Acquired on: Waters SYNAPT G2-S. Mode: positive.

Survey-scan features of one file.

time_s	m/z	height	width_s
7	233.912	1.4e2	9
7	181.916	1.1e2	22
8	262.982	9.0e1	6
9	172.944	1.2e2	14
9	201.863	1.2e2	10
9	261.886	7.2e1	7
10	206.977	8.2e1	7
10	135.043	8.0e1	9
10	320.898	8.0e1	9
12	125.038	1.6e2	16
12	192.923	1.3e2	5
12	232.881	1.2e2	13
12	251.122	1.1e2	17
13	166.992	1.1e2	8
14	258.149	1.7e2	22
14	220.110	1.6e2	8
14	223.942	1.4e2	34
14	216.967	1.2e2	16
14	117.069	9.2e1	15
15	190.985	1.4e2	21
15	185.885	1.1e2	14
16	179.918	1.4e2	14
16	282.218	1.2e2	11
16	183.940	1.0e2	14
17	261.906	1.5e2	25
17	276.910	1.4e2	7
17	221.162	1.4e2	9
17	164.945	1.1e2	9
17	245.892	1.0e2	14
17	260.898	9.8e1	10
17	209.949	9.2e1	9
17	151.921	8.5e1	7
18	164.970	1.6e2	20
18	175.972	1.2e2	15
18	126.987	9.3e1	13
19	154.974	1.4e2	17
19	180.923	1.4e2	17
19	246.107	1.2e2	14
19	235.164	1.2e2	9
19	119.048	1.1e2	17
19	114.091	1.0e2	17
19	192.911	8.8e1	12
20	192.978	1.4e2	14
20	236.945	1.3e2	13
20	242.920	1.1e2	8
20	100.990	9.2e1	8
20	244.908	8.4e1	7
20	262.890	8.4e1	12
21	258.951	1.5e2	12
21	254.865	1.3e2	7
21	199.942	1.2e2	10
21	144.958	1.1e2	7
21	252.905	1.1e2	22
21	121.064	1.1e2	21
21	172.152	1.0e2	7
21	160.012	1.0e2	10
21	249.886	1.0e2	8
21	208.882	9.2e1	10
22	210.902	1.3e2	19
22	280.904	1.2e2	12
22	216.097	1.2e2	16
22	100.932	1.1e2	16
22	173.007	1.1e2	11
23	213.002	1.0e2	9
23	294.916	9.3e1	13
24	198.908	1.6e2	9
24	168.955	1.6e2	8
24	153.002	1.3e2	17
24	149.960	1.2e2	11
24	246.930	1.1e2	7
24	288.922	1.0e2	13
25	273.884	1.7e2	13
25	151.921	1.6e2	10
25	217.118	1.2e2	17
25	112.051	1.0e2	9
26	242.924	1.6e2	10
26	320.897	1.2e2	8
26	300.297	1.1e2	9
26	228.177	1.0e2	5
26	272.264	9.8e1	7
26	265.900	8.2e1	5
27	239.160	1.3e2	24
27	158.970	1.3e2	14
27	189.939	1.2e2	15
27	256.889	8.8e1	7
27	278.892	7.8e1	5
29	113.018	1.4e2	7
29	179.914	1.4e2	6
29	166.994	1.2e2	17
29	181.945	1.2e2	9
29	193.906	1.1e2	16
30	173.003	1.4e2	13
30	190.944	1.3e2	17
30	225.129	1.2e2	12
32	136.921	1.2e2	9
32	172.151	1.1e2	10
32	316.864	9.5e1	11
33	134.919	1.7e2	9
33	170.938	1.1e2	16
34	155.974	1.7e2	9
34	313.844	1.7e2	11
34	267.893	1.7e2	10
34	279.832	1.7e2	5
34	259.893	1.6e2	8
34	152.914	1.6e2	8
34	327.860	1.5e2	6
34	260.899	1.3e2	7
34	164.945	1.1e2	9
35	169.923	1.8e2	9
35	320.827	1.7e2	8
35	238.887	1.7e2	9
35	193.928	1.6e2	9
35	256.899	1.6e2	16
35	229.861	1.5e2	7
35	204.888	1.4e2	5
35	130.962	1.4e2	8
35	183.940	1.3e2	9
35	276.895	1.3e2	15
36	188.933	1.7e2	8
36	156.925	1.5e2	13
36	347.815	1.4e2	5
36	243.882	1.3e2	7
38	180.924	1.5e2	9
38	226.922	1.5e2	10
38	270.883	1.5e2	8
38	220.058	9.5e1	7
39	201.921	1.7e2	5
39	274.894	1.6e2	15
39	330.813	1.3e2	15
47	139.041	1.5e2	6
48	192.925	1.8e2	13
48	219.027	1.6e2	5
49	201.921	1.8e2	4
49	284.892	1.6e2	61
49	149.905	1.4e2	9
50	160.013	1.7e2	9
50	172.152	1.6e2	25
50	224.932	1.4e2	6
50	195.911	1.4e2	8
50	188.917	1.4e2	6
50	170.938	1.2e2	19
51	212.935	1.7e2	19
51	165.006	1.7e2	29
51	258.947	1.4e2	10
52	199.942	1.6e2	19
52	371.096	1.4e2	12
52	211.935	1.3e2	21
52	303.082	1.1e2	9
53	298.877	1.4e2	12
53	264.898	1.2e2	15
53	294.919	1.1e2	11
54	297.080	1.7e2	20
54	178.920	1.5e2	23
54	248.913	1.3e2	8
56	212.932	1.7e2	12
56	172.974	1.6e2	21
56	262.894	1.5e2	12
56	226.893	1.5e2	24
56	104.947	1.3e2	8
56	216.886	1.1e2	12
56	244.880	1.0e2	15
56	107.015	1.0e2	9
57	310.859	1.8e2	24
57	188.856	1.5e2	12
57	278.829	1.5e2	12
57	180.910	1.4e2	6
57	247.866	1.2e2	19
57	202.938	1.2e2	14
57	241.887	1.1e2	12
57	248.876	1.1e2	8
57	391.282	1.0e2	10
58	301.136	1.4e2	10
58	302.813	1.2e2	8
58	215.929	1.2e2	9
58	580.161	1.1e2	12
59	168.975	9.4e1	12
59	242.946	8.6e1	12
60	579.157	1.7e2	34
60	239.161	1.2e2	22
60	191.915	1.1e2	8
60	295.835	1.1e2	12
61	298.840	1.4e2	5
61	242.921	1.3e2	6
61	300.873	1.2e2	14
61	235.870	1.2e2	6
62	290.889	1.1e2	7
62	256.898	1.1e2	9
62	282.902	8.6e1	11
63	232.958	1.6e2	19
63	180.907	1.6e2	19
63	244.936	1.6e2	16
63	268.922	1.4e2	19
63	185.030	1.4e2	10
63	276.897	1.4e2	16
63	189.988	1.3e2	10
63	232.922	1.2e2	7
64	266.885	1.7e2	5
64	172.920	1.4e2	18
64	132.902	9.7e1	11
64	418.151	8.7e1	6
65	282.219	1.8e2	21
65	174.991	1.4e2	9
65	235.867	1.4e2	13
65	244.868	1.3e2	10
65	192.979	1.2e2	23
65	220.881	9.6e1	7
65	157.017	8.2e1	6
66	230.959	1.7e2	18
66	365.105	1.6e2	8
66	112.051	1.5e2	11
66	294.865	1.4e2	9
66	131.950	1.0e2	9
66	355.070	1.0e2	9
66	130.963	8.9e1	5
66	252.144	7.6e1	8
67	256.887	1.5e2	22
67	173.078	1.4e2	30
67	194.922	1.4e2	10
67	273.889	1.3e2	19
67	391.279	1.2e2	10
67	232.949	1.2e2	14
67	186.921	1.1e2	7
67	160.973	9.2e1	12
68	285.276	1.6e2	22
68	171.977	1.5e2	20
68	275.887	1.4e2	10
68	220.866	1.4e2	7
68	173.005	1.2e2	16
68	198.969	1.1e2	15
68	298.844	8.7e1	8
69	232.926	1.5e2	7
69	126.987	1.5e2	16
69	302.855	9.0e1	19
70	180.911	1.5e2	7
70	243.879	1.3e2	10
70	304.902	1.2e2	33
70	319.084	1.2e2	15
70	315.882	1.0e2	16
70	163.906	9.8e1	18
70	259.872	7.3e1	9
71	235.168	1.7e2	19
71	248.941	1.3e2	29
71	297.876	1.2e2	7
71	252.876	1.1e2	10
71	305.151	1.0e2	14
71	155.974	9.9e1	20
71	154.994	9.6e1	6
73	252.908	1.6e2	8
73	290.887	1.6e2	29
73	267.127	1.4e2	33
73	242.885	1.4e2	12
73	155.154	1.3e2	12
73	114.090	1.3e2	78
73	169.923	1.2e2	12
73	146.972	1.1e2	10
73	242.927	1.0e2	16
74	254.865	1.7e2	8
74	430.240	1.4e2	25
74	232.928	1.4e2	12
74	208.938	1.3e2	20
74	217.119	1.3e2	9
74	234.900	1.2e2	25
74	258.886	1.1e2	12
74	319.876	1.0e2	9
74	192.910	8.9e1	13
75	262.893	1.5e2	55
75	232.954	1.5e2	6
75	252.143	1.1e2	9
75	190.984	1.1e2	21
76	127.034	9.4e1	16
76	146.958	9.4e1	10
76	236.847	8.7e1	9
77	128.985	1.3e2	27
77	199.942	1.2e2	7
77	176.970	1.2e2	18
77	118.966	1.2e2	19
77	251.162	1.1e2	9
77	292.843	9.3e1	13
78	236.944	1.3e2	19
78	295.832	1.0e2	8
78	319.081	9.8e1	10
78	278.906	9.7e1	11
79	100.111	1.5e2	7
79	298.835	1.2e2	13
79	226.873	1.2e2	19
79	268.918	1.2e2	10
79	282.049	1.1e2	45
79	371.098	1.1e2	12
79	182.906	1.1e2	17
79	156.924	1.0e2	22
79	288.902	9.0e1	7
80	211.935	1.4e2	32
80	256.896	1.4e2	9
80	248.858	1.4e2	6
80	304.899	1.3e2	23
80	137.964	8.3e1	8
82	229.860	1.8e2	23
82	169.924	1.4e2	27
82	216.930	1.4e2	16
82	247.865	1.3e2	12
82	210.949	1.3e2	26
82	223.064	1.3e2	6
82	180.925	1.1e2	11
82	280.902	1.0e2	7
83	178.920	1.3e2	20
83	170.940	1.1e2	12
83	184.910	1.0e2	7
83	234.868	8.7e1	9
83	379.012	8.4e1	8
84	248.952	1.4e2	15
84	273.883	1.4e2	17
84	139.049	9.9e1	18
85	298.880	1.5e2	53
85	260.879	1.4e2	29
85	391.284	1.2e2	11
85	318.862	1.2e2	26
86	181.916	1.3e2	12
86	212.933	1.2e2	15
86	132.903	1.2e2	29
86	262.982	1.1e2	9
87	261.906	1.6e2	19
87	527.240	1.6e2	7
87	240.883	1.5e2	10
87	242.889	1.3e2	7
87	256.894	1.2e2	10
87	145.966	1.1e2	16
87	242.882	1.1e2	6
87	166.945	1.0e2	15
87	164.943	7.2e1	10
88	182.979	1.6e2	16
88	254.867	1.4e2	11
88	236.844	1.2e2	26
88	119.088	1.2e2	10
88	220.867	1.1e2	14
88	220.882	1.1e2	17
88	248.863	1.1e2	15
88	204.962	1.0e2	7
88	264.895	1.0e2	6
88	131.085	7.1e1	10
89	295.836	1.4e2	21
89	195.119	1.4e2	57
89	220.178	1.3e2	10
89	251.162	1.2e2	11
89	215.929	1.1e2	9
89	155.154	9.7e1	10
91	158.975	1.7e2	23
91	195.948	1.3e2	20
91	182.969	1.2e2	13
91	244.881	1.1e2	25
91	247.871	1.1e2	9
91	322.856	9.9e1	11
91	217.119	9.9e1	10
92	279.861	1.7e2	21
92	192.923	1.6e2	13
92	199.942	1.6e2	10
92	166.994	1.5e2	28
92	173.961	1.4e2	16
92	234.865	1.2e2	5
92	204.944	1.2e2	10
92	175.130	1.2e2	6
92	190.986	1.0e2	8
92	274.911	1.0e2	11
92	209.950	7.6e1	8
93	152.903	1.7e2	63
93	163.906	1.6e2	7
93	165.006	1.4e2	37
93	154.975	1.4e2	14
93	290.921	1.1e2	8
94	208.912	1.4e2	38
94	182.988	1.2e2	10
94	218.940	1.2e2	8
94	255.876	7.3e1	9
95	579.156	1.6e2	61
95	158.971	1.5e2	25
95	275.885	1.0e2	15
96	171.100	9.9e1	13
97	226.920	1.6e2	14
97	314.854	1.6e2	7
97	131.950	1.3e2	12
97	114.967	1.0e2	8
98	363.044	1.6e2	8
98	236.876	1.6e2	40
98	297.074	1.6e2	13
98	301.140	1.3e2	26
98	226.892	1.2e2	15
98	316.865	1.0e2	22
100	232.928	1.6e2	17
100	193.928	1.6e2	36
100	220.864	1.2e2	10
100	131.085	1.2e2	7
100	315.885	1.1e2	10
100	234.909	1.1e2	14
100	188.933	1.1e2	8
100	309.850	1.1e2	19
101	216.938	1.5e2	33
101	282.220	1.3e2	27
101	430.239	1.2e2	13
101	238.887	1.1e2	14
101	182.989	1.0e2	7
102	276.903	1.7e2	7
